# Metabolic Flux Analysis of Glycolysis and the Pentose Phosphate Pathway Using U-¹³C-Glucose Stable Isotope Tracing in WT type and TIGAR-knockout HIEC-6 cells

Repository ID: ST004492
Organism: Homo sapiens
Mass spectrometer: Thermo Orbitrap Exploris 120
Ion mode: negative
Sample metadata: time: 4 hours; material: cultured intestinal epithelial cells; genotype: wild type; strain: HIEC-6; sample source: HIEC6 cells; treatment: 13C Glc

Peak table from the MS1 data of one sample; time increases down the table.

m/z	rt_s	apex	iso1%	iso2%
132.900	434	4.3e5	-	-
135.895	434	9.2e5	-	-
217.854	435	1.3e6	-	-
99.926	435	3.7e5	-	-
114.934	435	7.1e5	-	-
168.989	435	3.5e5	-	-
223.028	436	4.8e5	-	-
132.900	436	4.3e5	-	-
137.892	436	3.7e5	-	-
99.926	436	3.2e5	-	-
168.989	437	4.0e5	-	-
114.934	437	6.8e5	-	-
132.900	437	4.4e5	-	-
99.926	437	3.3e5	-	-
141.017	438	9.5e5	-	-
199.851	438	3.3e5	-	-
96.970	438	2.4e5	-	-
78.959	438	2.4e5	-	-
178.844	439	1.5e5	-	-
135.895	440	1.1e6	-	-
137.892	440	3.2e5	-	-
132.900	440	4.3e5	-	-
117.929	441	1.5e6	-	-
218.958	441	2.1e5	-	-
168.989	441	4.0e5	-	-
99.926	441	3.3e5	-	-
141.017	441	1.0e6	-	-
176.895	442	6.9e5	-	-
168.989	442	4.3e5	-	-
99.926	442	3.2e5	-	-
238.836	444	2.2e5	-	-
177.903	444	2.2e5	-	-
217.854	444	1.4e6	-	-
141.017	444	9.9e5	-	-
137.892	444	2.8e5	-	-
135.895	444	8.8e5	-	-
73.029	445	1.7e5	-	-
234.872	445	1.5e5	-	-
295.831	446	6.5e5	-	-
238.870	446	2.0e5	-	-
237.871	446	1.9e5	-	-
320.839	446	1.6e5	23	-
117.929	446	1.4e6	-	-
276.821	446	2.9e5	-	-
292.837	446	2.5e5	-	-
296.829	446	1.9e5	-	-
240.871	446	2.6e5	-	-
78.959	446	2.1e5	-	-
191.984	447	5.0e5	-	-
99.926	447	3.6e5	-	-
337.796	447	1.7e5	-	-
334.798	447	1.4e5	-	-
338.795	447	1.9e5	-	-
135.895	447	9.7e5	-	-
132.900	447	4.2e5	-	-
117.929	448	1.5e6	-	-
114.934	448	7.2e5	-	-
340.796	448	2.6e5	24	-
135.895	449	9.7e5	-	-
141.017	449	9.5e5	-	-
141.017	450	1.0e6	-	-
135.895	450	9.4e5	-	-
99.926	451	3.2e5	-	-
132.900	451	3.8e5	-	-
176.895	454	5.2e5	-	-
78.959	454	1.8e5	-	-
132.900	455	4.2e5	-	-
99.926	455	3.1e5	-	-
233.867	455	2.0e5	-	-
96.970	455	1.8e5	-	-
135.895	456	8.9e5	-	-
211.929	456	2.6e5	-	-
132.900	456	3.8e5	-	-
210.931	456	1.4e5	-	-
78.959	456	1.9e5	-	-
168.989	457	3.7e5	-	-
135.895	458	9.3e5	-	-
132.900	458	3.9e5	-	-
168.989	460	3.7e5	-	-
223.028	460	6.0e5	-	-
116.972	461	2.8e5	-	-
176.895	461	5.5e5	-	-
99.926	461	3.2e5	-	-
168.989	462	4.2e5	-	-
190.986	462	1.9e5	-	-
141.017	464	1.1e6	-	-
176.895	464	5.6e5	-	-
132.900	464	4.1e5	-	-
135.895	465	9.3e5	-	-
195.906	466	1.6e6	-	-
168.989	466	4.2e5	-	-
176.895	466	5.1e5	-	-
120.032	467	1.8e5	-	-
195.906	468	1.6e6	-	-
135.895	468	9.5e5	-	-
132.900	468	4.2e5	-	-
137.892	468	3.5e5	-	-
141.017	470	1.0e6	-	-
99.926	470	3.1e5	-	-
176.895	471	4.8e5	-	-
137.892	471	2.9e5	-	-
177.903	471	1.6e5	-	-
194.909	472	1.8e5	-	-
135.895	472	9.0e5	-	-
141.017	473	1.0e6	-	-
190.986	473	1.8e5	-	-
99.926	474	2.8e5	-	-
168.989	474	4.6e5	-	-
141.017	476	1.1e6	-	-
118.927	476	3.5e5	-	-
135.895	476	8.5e5	-	-
132.900	476	4.0e5	-	-
137.892	476	2.9e5	-	-
223.028	476	6.6e5	-	-
201.071	477	1.5e5	-	-
132.900	478	3.2e5	-	-
199.851	478	2.0e5	-	-
168.989	479	4.1e5	-	-
236.971	479	8.5e5	-	-
176.895	479	4.4e5	-	-
141.017	481	1.0e6	-	-
236.971	481	8.8e5	-	-
192.911	481	4.7e5	-	-
132.900	481	3.8e5	-	-
176.895	482	4.3e5	-	-
141.017	483	9.9e5	-	-
168.989	484	4.6e5	-	-
176.895	485	3.8e5	-	-
135.895	485	8.5e5	-	-
132.900	485	4.2e5	-	-
141.017	486	9.7e5	-	-
192.911	486	4.9e5	-	-
176.895	486	4.1e5	-	-
73.029	487	1.6e5	-	-
199.851	487	1.8e5	-	-
116.972	487	2.9e5	-	-
141.017	488	1.1e6	-	-
99.926	488	3.0e5	-	-
116.972	488	3.1e5	-	-
118.927	489	3.2e5	-	-
116.972	489	3.4e5	-	-
176.895	490	3.6e5	-	-
201.026	491	1.8e5	-	-
168.989	491	4.5e5	-	-
141.017	491	9.8e5	-	-
99.926	491	2.6e5	-	-
176.895	492	3.4e5	-	-
223.028	492	7.8e5	-	-
141.017	493	9.3e5	-	-
73.029	493	1.7e5	-	-
176.895	493	3.4e5	-	-
135.895	494	8.0e5	-	-
141.017	494	1.0e6	-	-
99.926	494	2.4e5	-	-
92.928	496	1.7e5	-	-
141.017	496	9.5e5	-	-
132.900	496	3.5e5	-	-
92.928	496	1.6e5	-	-
176.895	497	3.3e5	-	-
135.895	498	7.7e5	6	-
73.029	498	1.8e5	-	-
190.986	499	1.4e5	-	-
132.900	499	3.4e5	-	-
176.895	499	3.3e5	-	-
114.934	500	5.3e5	-	-
192.911	500	3.9e5	-	-
141.017	501	1.0e6	-	-
199.851	501	1.5e5	-	-
135.895	502	8.1e5	-	-
132.900	502	3.7e5	-	-
114.949	502	1.4e5	-	-
223.028	503	8.8e5	-	-
168.989	503	4.9e5	-	-
195.906	504	9.4e5	-	-
132.900	504	3.6e5	-	-
176.895	504	3.0e5	-	-
73.029	504	1.6e5	-	-
141.017	504	9.3e5	-	-
119.947	504	1.5e5	-	-
135.895	505	7.6e5	-	-
99.926	506	2.6e5	-	-
92.928	506	2.0e5	-	-
195.906	507	8.9e5	-	-
132.900	507	3.4e5	-	-
192.911	507	3.1e5	-	-
119.947	507	1.6e5	-	-
168.989	507	5.0e5	-	-
135.895	508	8.2e5	-	-
94.925	508	1.6e5	-	-
99.926	508	2.4e5	-	-
141.017	509	9.1e5	-	-
132.900	510	3.8e5	-	-
192.911	510	3.3e5	-	-
159.939	510	1.6e5	-	-
135.895	510	7.8e5	-	-
176.895	510	2.5e5	-	-
163.840	511	1.8e5	-	-
165.837	511	1.7e5	-	-
195.906	511	8.0e5	-	-
176.895	511	2.6e5	-	-
